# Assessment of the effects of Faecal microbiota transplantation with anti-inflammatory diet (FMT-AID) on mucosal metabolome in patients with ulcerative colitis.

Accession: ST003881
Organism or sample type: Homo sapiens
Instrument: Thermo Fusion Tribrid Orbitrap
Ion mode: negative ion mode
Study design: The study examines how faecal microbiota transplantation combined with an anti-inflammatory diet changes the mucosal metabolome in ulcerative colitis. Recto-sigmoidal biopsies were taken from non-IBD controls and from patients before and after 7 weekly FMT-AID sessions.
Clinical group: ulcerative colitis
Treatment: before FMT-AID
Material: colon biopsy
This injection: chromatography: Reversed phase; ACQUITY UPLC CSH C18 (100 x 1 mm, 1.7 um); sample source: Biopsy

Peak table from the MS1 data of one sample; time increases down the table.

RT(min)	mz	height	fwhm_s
8.30	390.2400	1.2e4	7
8.30	149.0607	1.1e4	16
8.30	229.0119	7.6e3	12
8.30	341.1244	7.1e3	11
8.30	142.9288	7.0e3	23
8.30	102.9377	5.9e3	27
8.33	589.3036	7.1e4	9
8.33	90.9939	4.4e4	39
8.33	389.1245	4.0e4	11
8.33	231.1239	2.0e4	9
8.33	112.9990	1.7e4	14
8.33	150.0018	1.7e4	11
8.33	387.1087	1.4e4	11
8.33	258.0205	1.4e4	100
8.33	145.9416	1.1e4	194
8.33	208.0544	1.1e4	30
8.33	174.9305	6.5e3	14
8.36	591.3195	6.4e4	7
8.36	515.2185	2.7e4	5
8.36	197.0819	2.1e4	12
8.36	422.1758	1.9e4	9
8.36	400.1914	1.8e4	7
8.36	354.2037	1.7e4	7
8.36	432.1811	1.4e4	7
8.36	205.0871	9.3e3	62
8.36	112.9721	9.1e3	21
8.36	153.0920	8.5e3	12
8.36	195.0663	7.6e3	62
8.36	307.1666	6.4e3	7
8.36	252.0387	5.9e3	25
8.36	268.0420	5.8e3	11
8.39	202.9971	6.0e4	114
8.39	823.4369	5.0e4	7
8.39	337.1230	2.3e4	9
8.39	271.0502	2.1e4	7
8.39	233.0573	1.9e4	92
8.39	191.0349	1.4e4	7
8.39	125.0970	1.4e4	7
8.39	287.0233	1.0e4	43
8.39	167.1076	8.7e3	14
8.39	255.1240	8.5e3	46
8.39	280.1040	7.0e3	28
8.39	248.0777	6.8e3	21
8.39	339.8779	5.7e3	14
8.42	593.3352	5.2e4	7
8.42	277.0672	2.2e4	7
8.42	431.2289	2.0e4	11
8.42	585.2531	1.3e4	16
8.42	365.1820	9.0e3	7
8.42	178.9573	8.6e3	34
8.42	255.1141	8.1e3	7
8.42	114.0559	7.8e3	87
8.45	91.0052	5.0e4	28
8.45	243.1239	4.2e4	11
8.45	91.0127	4.1e4	11
8.45	381.1070	3.8e4	7
8.45	237.1134	2.4e4	11
8.45	814.3848	2.3e4	7
8.45	295.1189	1.8e4	11
8.45	213.0745	1.6e4	9
8.45	266.0180	1.6e4	91
8.45	130.9285	1.0e4	12
8.45	179.0713	9.1e3	48
8.45	202.0722	8.3e3	220
8.45	266.0532	7.6e3	27
8.45	116.9313	7.4e3	16
8.45	247.0647	7.2e3	32
8.48	171.1026	7.8e4	11
8.48	851.4087	5.4e4	7
8.48	317.1508	3.4e4	14
8.48	245.1395	2.7e4	9
8.48	211.0976	2.6e4	25
8.48	289.1295	1.8e4	9
8.48	203.1289	1.4e4	18
8.48	268.9548	1.3e4	76
8.48	253.1084	1.1e4	27
8.48	375.1662	1.1e4	12
8.48	255.0877	9.9e3	9
8.48	617.7376	9.8e3	11
8.48	99.0450	6.7e3	25
8.51	772.3379	4.3e4	18
8.51	204.9566	2.1e4	110
8.51	331.1302	8.0e3	7
8.51	203.0867	6.6e3	23
8.54	193.0870	4.7e4	7
8.54	200.1292	3.9e4	7
8.54	289.1659	2.6e4	12
8.54	162.0560	2.4e4	7
8.54	294.9539	2.1e4	124
8.54	239.0927	1.2e4	34
8.54	299.9244	9.8e3	208
8.54	156.0301	5.9e3	20
8.57	286.0947	8.7e4	9
8.57	91.0131	4.5e4	18
8.57	266.0362	3.9e4	112
8.57	154.9740	3.2e4	121
8.57	267.1240	2.3e4	14
8.57	244.9717	2.2e4	101
8.57	275.1503	9.3e3	7
8.57	116.9420	8.6e3	43
8.57	100.9444	7.5e3	12
8.57	153.0556	7.3e3	14
8.57	233.0672	6.9e3	25
8.57	174.9811	6.3e3	11
8.60	199.0976	5.7e4	12
8.60	185.0819	3.5e4	48
8.60	694.1738	1.7e4	14
8.60	218.9724	1.2e4	75
8.60	175.0782	8.6e3	68
8.60	139.0399	7.5e3	32
8.60	100.9353	7.3e3	11
8.63	716.3631	2.5e4	7
8.63	234.1136	2.3e4	7
8.63	172.9914	2.2e4	94
8.63	112.9989	1.8e4	20
8.63	343.2128	1.4e4	25
8.63	183.0299	1.3e4	140
8.63	155.0713	1.3e4	52
8.63	102.9486	1.2e4	60
8.63	327.9213	8.2e3	12
8.63	109.0293	6.9e3	52
8.63	188.9331	6.9e3	39
8.63	399.8892	6.1e3	18
8.66	140.9859	6.5e4	201
8.66	146.9385	4.6e4	123
8.66	90.9940	3.7e4	27
8.66	319.1665	3.0e4	9
8.66	185.0383	2.2e4	103
8.66	301.1196	1.4e4	18
8.66	436.8772	9.7e3	39
8.66	268.8685	7.6e3	20
8.66	482.8773	6.3e3	12
8.69	152.0352	5.6e4	28
8.69	267.0440	5.3e4	119
8.69	283.1190	1.4e4	14
8.69	253.9188	1.3e4	156
8.69	222.9503	9.8e3	39
8.69	442.8941	9.7e3	16
8.69	240.0807	9.5e3	110
8.69	246.0624	9.3e3	57
8.69	236.0256	8.8e3	75
8.69	183.0662	8.0e3	27
8.69	130.9469	7.5e3	36
8.69	251.1290	7.3e3	12
8.69	207.0662	7.2e3	21
8.69	167.0713	7.2e3	39
8.69	177.0557	6.9e3	25
8.72	258.1712	6.8e4	7
8.72	159.1026	5.4e4	9
8.72	171.0121	4.5e4	96
8.72	178.0509	4.4e4	16
8.72	91.0132	3.1e4	18
8.72	90.9948	2.6e4	14
8.72	368.8897	1.7e4	69
8.72	91.0137	1.6e4	12
8.72	241.1084	1.5e4	16
8.72	134.0610	7.8e3	11
8.72	200.9864	7.7e3	163
8.72	166.9941	7.5e3	27
8.72	462.8787	6.7e3	18
8.75	163.0400	5.9e4	108
8.75	279.1240	1.6e4	9
8.75	576.8640	1.5e4	46
8.75	173.5396	1.3e4	20
8.75	187.0400	1.3e4	7
8.75	273.1346	1.1e4	37
8.75	218.9635	9.1e3	43
8.75	459.1663	7.8e3	16
8.75	170.9442	7.2e3	16
8.75	309.1020	7.2e3	21
8.75	162.0488	6.6e3	20
8.77	508.8766	2.4e4	226
8.77	349.0026	1.9e4	59
8.77	582.8810	1.4e4	53
8.77	248.0725	1.1e4	105
8.77	251.0309	1.1e4	100
8.77	262.0700	9.9e3	37
8.77	324.8824	8.8e3	165
8.77	171.9469	8.6e3	55
8.77	307.8907	7.6e3	25
8.77	414.8899	7.5e3	12
8.77	248.0777	7.0e3	9
8.77	203.0866	6.8e3	28
8.77	234.9118	6.6e3	11
8.80	257.0491	2.6e4	64
8.80	223.0961	2.3e4	11
8.80	169.0142	1.5e4	156
8.80	259.9338	1.3e4	53
8.80	289.1559	1.3e4	9
8.80	285.0406	1.3e4	14
8.80	470.2301	1.1e4	9
8.80	266.5379	9.9e3	73
8.80	91.0094	9.7e3	30
8.80	362.9411	8.8e3	60
8.80	102.9377	8.7e3	36
8.80	208.0544	8.2e3	34
8.80	281.1396	7.7e3	16
8.80	231.0275	6.7e3	7
8.80	245.0126	6.4e3	20
8.83	231.0516	3.1e4	101
8.83	387.2390	2.6e4	9
8.83	265.1084	2.4e4	14
8.83	213.0153	1.7e4	53
8.83	367.1586	1.4e4	68
8.83	257.1661	1.4e4	11
8.83	259.0102	1.2e4	64
8.83	142.9289	8.9e3	30
8.83	456.8616	8.8e3	41
8.83	164.0716	8.4e3	43
8.83	388.8739	8.4e3	36
8.83	100.9223	7.7e3	46
8.83	115.9232	7.6e3	16
8.83	195.0299	6.7e3	14
8.86	446.9060	4.9e4	73
8.86	514.8935	2.8e4	71
8.86	322.8869	1.8e4	197
8.86	260.9023	1.6e4	68
8.86	230.9970	1.5e4	53
8.86	349.9068	1.5e4	153
8.86	311.9346	1.1e4	57
8.86	379.1877	1.1e4	7
8.86	345.2284	9.4e3	27
8.86	240.9288	8.1e3	41
8.86	224.9993	7.2e3	27
8.86	156.9964	6.8e3	16
8.89	102.9566	6.8e4	297
8.89	215.9218	2.1e4	69
8.89	238.9318	2.1e4	69
8.89	409.2235	1.7e4	16
8.89	130.9288	1.4e4	21
8.89	203.4988	1.4e4	85
8.89	334.9066	9.9e3	28
8.89	68.9955	9.2e3	147
8.89	116.9308	8.6e3	30
8.89	292.9869	8.1e3	28
8.89	121.9439	7.1e3	30
8.92	421.1871	4.4e4	5
8.92	91.0128	3.8e4	27
8.92	440.8891	3.2e4	233
8.92	429.2133	8.8e3	9
8.92	196.9219	6.5e3	16
8.92	89.0333	6.1e3	18
8.95	223.0977	7.3e4	11
8.95	329.1906	7.0e4	7
8.95	407.2077	6.3e4	5
8.95	385.1869	3.8e4	7
8.95	339.1815	2.6e4	7
8.95	262.9119	1.8e4	76
8.95	302.1975	1.3e4	11
8.95	656.2866	1.3e4	7
8.95	413.2183	9.2e3	12
8.95	159.9793	8.6e3	41
8.98	159.1026	8.8e4	9
8.98	470.2219	6.9e4	7
8.98	154.9904	4.3e4	7
8.98	240.0515	2.7e4	14
8.98	213.1133	1.6e4	50
8.98	257.1396	1.3e4	53
8.98	112.9878	1.2e4	39
8.98	299.2594	1.0e4	48
8.98	130.9468	9.8e3	16
8.98	288.9367	8.8e3	59
8.98	197.9632	8.1e3	25
8.98	89.0258	7.4e3	18
9.01	166.0509	3.1e4	16
9.01	189.9315	2.5e4	222
9.01	225.1133	1.9e4	21
9.01	299.9192	1.8e4	66
9.01	91.0060	1.6e4	14
9.01	330.8993	1.5e4	78
9.01	84.9905	1.4e4	228
9.01	287.6120	1.4e4	78
9.01	249.9640	9.3e3	71
9.01	265.9508	7.3e3	27
9.01	269.2124	7.0e3	14
9.04	353.1607	6.2e4	5
9.04	253.1083	6.1e4	9
9.04	328.9039	3.9e4	59
9.04	209.0820	3.6e4	7
9.04	246.0750	3.5e4	96
9.04	287.1502	2.7e4	9
9.04	413.2547	1.5e4	28
9.04	520.9105	1.3e4	60
9.04	464.8788	1.2e4	60
9.04	442.8941	8.4e3	9
9.04	181.0142	6.5e3	25
9.07	384.9355	5.0e4	55
9.07	258.9160	3.1e4	96
9.07	179.0713	2.2e4	14
9.07	353.2003	2.0e4	25
9.07	306.9193	2.0e4	64
9.07	394.8910	1.7e4	57
9.07	283.1553	1.7e4	21
9.07	160.9766	1.4e4	231
9.07	112.9991	1.3e4	11
9.07	148.9389	1.2e4	240
9.07	374.9067	1.1e4	48
9.07	526.8493	9.1e3	50
9.07	371.1901	9.1e3	18
9.07	255.1603	7.4e3	14
9.10	90.9939	3.8e4	16
9.10	91.0124	3.8e4	7
9.10	198.9316	3.5e4	64
9.10	452.9230	3.1e4	57
9.10	417.2133	2.6e4	7
9.10	396.8912	2.3e4	52
9.10	300.9023	1.6e4	224
9.10	390.8745	1.6e4	64
9.10	458.8618	1.4e4	69
9.10	180.8996	1.3e4	59
9.10	207.9676	1.0e4	119
9.10	328.8897	1.0e4	73
9.10	112.9723	9.7e3	46
9.10	134.9217	8.4e3	53
9.10	285.1709	7.8e3	16
9.13	169.0869	8.6e4	18
9.13	325.1661	5.6e4	12
9.13	260.9164	4.1e4	124
9.13	475.1978	4.1e4	7
9.13	226.9661	2.5e4	112
9.13	316.2131	2.1e4	21
9.13	257.9191	1.1e4	85
9.13	420.9068	1.1e4	41
9.13	183.1026	9.6e3	87
9.13	607.3142	8.2e3	9
9.13	237.0617	7.4e3	27
9.16	431.1713	7.9e4	7
9.16	104.9537	2.5e4	316
9.16	289.0696	2.1e4	7
9.16	255.0727	2.0e4	9
9.16	267.0876	1.6e4	11
9.16	489.1770	1.2e4	7
9.16	398.8868	1.1e4	52
9.16	203.1289	1.1e4	18
9.16	224.0566	9.3e3	7
9.16	384.1489	9.2e3	27
9.19	429.2131	8.3e4	7
9.19	237.1135	6.6e4	7
9.19	241.1447	4.7e4	11
9.19	625.2620	3.2e4	11
9.19	383.2077	2.3e4	11
9.19	326.9035	2.1e4	69
9.19	320.8865	1.3e4	76
9.19	130.9288	1.3e4	11
9.19	208.9215	1.0e4	46
9.19	267.1240	7.3e3	12
9.22	393.1663	6.7e4	7
9.22	225.1497	4.3e4	7
9.22	415.2703	2.9e4	7
9.22	187.0070	2.7e4	75
9.22	199.1340	1.9e4	7
9.22	364.9974	1.6e4	60
9.22	260.0301	1.4e4	7
9.22	371.2439	1.3e4	23
9.22	297.1708	1.1e4	16
9.22	397.1693	1.1e4	20
9.25	357.0933	6.6e4	7
9.25	227.1290	4.9e4	12
9.25	335.1016	4.3e4	9
9.25	91.0131	3.7e4	62
9.25	294.1713	3.1e4	7
9.25	90.9946	2.7e4	16
9.25	329.1760	2.4e4	9
9.25	305.0823	2.0e4	7
9.25	397.2056	2.0e4	30
9.25	447.1344	1.3e4	43
9.25	188.9515	1.0e4	7
9.28	431.2288	4.6e4	9
9.28	437.2158	4.2e4	7
9.28	411.2390	3.7e4	11
9.28	230.1222	3.5e4	7
9.28	417.1896	3.0e4	7
9.28	297.1347	2.9e4	7
9.28	221.1184	1.8e4	12
9.28	201.0557	1.7e4	7
9.28	143.0712	1.6e4	155
9.28	405.2052	1.5e4	16
9.28	162.9823	1.3e4	260
9.28	409.2233	1.3e4	11
9.28	325.2022	1.0e4	14
9.28	335.1421	8.1e3	11
9.31	380.2211	8.3e4	7
9.31	286.2026	7.8e4	11
9.31	272.1869	6.7e4	9
9.31	294.1842	6.0e4	7
9.31	473.1819	2.4e4	9
9.31	211.1341	1.6e4	14
9.31	413.2007	1.1e4	37
9.31	271.1553	1.1e4	46
9.31	238.0776	1.0e4	59
9.31	485.2218	9.1e3	39
9.31	257.1759	7.8e3	18
9.34	177.0920	5.2e4	9
9.34	209.1547	5.1e4	7
9.34	331.2492	4.5e4	7
9.34	235.0977	2.5e4	21
9.34	130.9281	1.2e4	36
9.34	397.0614	1.2e4	50
9.34	155.0016	7.6e3	16
9.37	173.1183	8.4e4	9
